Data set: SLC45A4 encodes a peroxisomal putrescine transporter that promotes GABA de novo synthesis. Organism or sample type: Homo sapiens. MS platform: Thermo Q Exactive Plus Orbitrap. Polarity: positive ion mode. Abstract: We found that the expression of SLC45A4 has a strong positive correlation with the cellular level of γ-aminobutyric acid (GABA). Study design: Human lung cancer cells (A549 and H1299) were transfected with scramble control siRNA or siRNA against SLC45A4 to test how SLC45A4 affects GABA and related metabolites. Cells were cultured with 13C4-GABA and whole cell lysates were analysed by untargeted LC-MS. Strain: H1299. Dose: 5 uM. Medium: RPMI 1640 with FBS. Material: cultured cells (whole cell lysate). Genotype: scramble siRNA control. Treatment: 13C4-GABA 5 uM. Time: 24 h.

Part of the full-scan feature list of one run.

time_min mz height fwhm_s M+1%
9.26 255.980 9.6e4 27 -
9.26 364.016 4.7e4 26 -
9.26 297.990 2.3e5 27 -
9.26 158.996 1.6e5 62 -
9.26 177.007 8.4e4 35 -
9.26 322.989 8.0e4 26 -
9.26 480.978 3.7e4 19 -
9.26 112.979 3.5e4 64 -
9.27 198.989 1.5e5 31 -
9.27 84.081 4.1e4 76 -
9.27 256.964 4.3e4 22 -
9.27 339.970 3.5e4 26 -
9.28 116.986 4.3e4 37 -
9.28 237.978 3.4e4 43 -
9.29 159.016 3.9e4 35 -
9.29 420.970 2.1e5 25 -
9.29 404.992 7.1e4 24 -
9.30 502.973 6.9e4 22 -
9.31 221.014 3.8e4 7 -
9.31 177.050 7.6e4 6 -
9.35 223.008 7.4e4 33 -
9.35 378.959 4.9e4 22 -
9.35 247.003 1.5e5 39 -
9.39 344.984 1.8e5 32 -
9.40 278.955 6.7e4 35 -
9.42 426.987 7.7e4 31 -
9.43 320.896 5.0e4 33 -
9.44 136.078 6.4e4 17 -
9.44 156.149 3.7e4 126 -
9.49 245.113 1.8e5 6 -
9.49 281.933 1.1e5 12 -
9.50 218.974 1.5e5 11 -
9.50 243.973 3.5e4 12 -
9.51 259.951 1.9e5 10 -
9.51 322.909 1.0e5 12 -
9.51 260.001 9.9e4 12 -
9.51 240.906 7.3e4 11 -
9.51 357.919 4.0e4 10 -
9.52 246.923 5.1e4 12 -
9.53 164.920 2.4e5 12 -
9.53 262.888 1.5e5 13 -
9.54 183.965 3.8e4 15 -
9.54 129.102 2.1e5 220 -
9.56 284.869 9.7e4 13 -
9.58 274.959 6.3e4 14 -
9.58 306.851 4.4e4 12 -
9.59 231.097 7.6e4 7 -
9.62 148.097 3.4e4 136 -
9.64 468.019 5.6e4 9 -
9.65 370.052 2.0e5 10 12
9.65 392.033 8.6e4 11 -
9.65 333.152 3.6e4 244 -
9.66 431.383 1.1e5 88 -
9.66 273.253 4.1e4 81 -
9.67 646.034 6.9e4 7 -
9.67 138.055 6.0e4 9 -
9.67 422.035 5.6e4 8 -
9.68 204.086 2.1e5 7 -
9.68 284.185 1.8e5 222 16
9.68 750.019 3.4e4 6 -
9.68 625.114 1.8e5 7 20
9.68 652.052 1.5e5 7 20
9.68 436.341 1.1e5 86 30
9.68 172.097 6.0e4 768 -
9.68 668.016 5.9e4 7 -
9.68 674.033 5.3e4 7 -
9.70 205.081 6.6e4 7 -
9.70 186.076 4.9e4 7 -
9.70 208.169 3.2e4 227 -
9.71 136.078 5.7e4 17 -
9.75 110.071 6.4e4 43 -
9.76 350.217 4.9e4 30 -
9.76 164.056 4.2e4 16 -
9.77 708.079 9.5e4 8 29
9.77 784.064 8.0e4 8 27
9.77 332.561 6.6e4 5 -
9.77 478.323 5.2e4 7 -
9.77 351.534 5.2e4 7 -
9.77 339.069 4.0e4 10 -
9.78 686.097 2.6e5 8 24
9.78 175.119 4.6e4 10 -
9.78 702.062 4.6e4 6 -
9.78 178.058 3.5e4 19 -
9.78 257.099 3.2e4 149 -
9.79 280.175 5.1e4 84 -
9.79 157.049 3.4e4 221 -
9.79 189.073 3.3e4 58 -
9.80 335.073 1.1e5 6 -
9.83 203.091 3.2e4 222 -
9.83 191.066 1.6e5 8 -
9.83 357.055 3.2e4 6 -
9.84 293.195 3.6e4 248 -
9.84 114.066 3.5e4 644 -
9.87 136.078 4.6e4 15 -
9.88 347.024 7.5e4 9 -
9.90 325.042 1.8e5 12 -
9.90 349.061 7.1e4 6 -
9.90 369.006 3.9e4 10 -
9.90 147.080 3.2e4 215 -
9.90 371.043 3.2e4 5 -
9.91 327.079 2.2e5 6 12
9.91 350.155 1.1e5 6 -
9.94 162.907 9.2e4 68 -
9.94 615.153 3.9e4 6 -
9.94 337.040 5.2e4 12 -
9.97 315.058 1.3e5 12 -
9.97 234.025 5.2e4 9 -
9.98 584.088 2.3e5 10 -
9.98 422.035 1.0e5 10 -
9.98 405.009 9.0e4 11 -
9.98 170.117 6.0e4 850 -
9.98 279.920 5.7e4 42 -
9.98 232.169 3.2e4 393 -
9.99 611.025 6.5e4 11 -
10.00 589.043 1.2e5 10 -
10.00 585.091 4.0e4 11 -
10.03 282.932 4.7e4 36 -
10.05 489.114 3.7e4 7 -
10.09 108.056 5.0e4 80 -
10.14 184.889 5.2e4 40 -
10.15 166.086 5.4e4 689 -
10.16 338.341 5.1e4 126 -
10.17 226.987 4.1e4 42 -
10.18 104.993 2.2e5 94 -
10.19 331.001 3.2e4 168 -
10.20 259.154 3.6e4 220 -
10.21 111.055 6.6e4 132 -
10.21 404.992 3.2e4 42 -
10.25 186.995 9.7e4 78 -
10.26 302.973 1.4e5 42 -
10.26 107.967 5.2e4 45 -
10.26 234.917 4.0e4 34 -
10.27 296.956 3.4e4 42 -
10.28 144.927 7.9e4 68 -
10.29 168.946 9.6e4 42 -
10.29 286.942 5.8e4 37 -
10.30 378.959 3.6e4 38 -
10.31 265.955 5.1e4 42 -
10.32 278.994 3.5e4 20 -
10.35 502.973 4.1e4 27 -
10.39 306.093 3.8e4 7 -
10.40 472.000 7.2e4 14 -
10.43 569.967 3.3e4 8 -
10.44 223.074 7.2e4 36 -
10.45 450.018 2.0e5 21 12
10.45 170.057 1.5e5 17 -
10.49 297.907 3.5e4 18 -
10.49 263.087 7.5e4 10 -
10.56 324.058 8.0e4 14 -
10.57 249.071 8.3e4 10 -
10.59 112.051 5.7e4 20 -
10.65 203.150 8.6e4 20 -
10.66 364.064 7.0e4 14 -
10.71 156.042 1.4e5 19 -
10.75 324.274 3.3e4 451 -
10.76 260.010 4.0e4 53 -
10.76 319.898 3.7e4 76 -
10.81 243.983 5.5e4 82 -
10.81 422.035 1.5e5 18 -
10.83 426.990 6.3e4 18 -
10.83 360.883 6.8e4 56 -
10.86 379.917 3.2e4 63 -
10.88 183.974 3.8e4 89 -
10.89 255.989 3.3e4 64 -
10.92 275.934 1.7e5 61 -
10.92 474.826 6.5e4 50 -
10.93 316.960 1.1e5 57 -
10.93 373.911 9.0e4 49 -
10.93 445.382 3.5e4 159 -
10.95 297.916 2.2e5 69 -
10.95 240.924 1.9e5 67 -
10.95 452.844 7.3e4 45 -
10.95 177.957 6.7e4 71 -
11.00 380.857 5.9e4 53 -
11.00 430.862 4.6e4 41 -
11.01 291.129 6.0e4 13 -
11.01 158.922 6.9e4 258 -
11.01 195.968 3.7e4 70 -
11.03 300.891 8.3e4 67 -
11.04 236.944 4.8e4 81 -
11.05 376.848 1.0e5 65 -
11.05 256.889 6.3e4 63 -
11.05 237.978 1.7e5 86 -
11.05 354.866 1.3e5 55 -
11.06 395.893 6.0e4 50 -
11.06 496.808 4.1e4 58 -
11.06 332.884 3.9e4 43 -
11.06 316.910 3.6e4 80 -
11.07 279.005 1.1e5 75 -
11.15 405.008 5.0e4 11 -
11.15 304.066 5.6e4 8 -
11.15 400.147 3.4e4 27 -
11.16 367.134 1.7e5 6 -
11.16 603.022 6.7e4 8 -
11.16 458.000 4.5e4 9 -
11.16 360.032 4.2e4 8 -
11.16 486.000 3.5e4 8 -
11.17 598.067 1.3e5 8 18
11.18 401.049 4.7e4 9 -
11.18 399.144 1.9e5 23 -
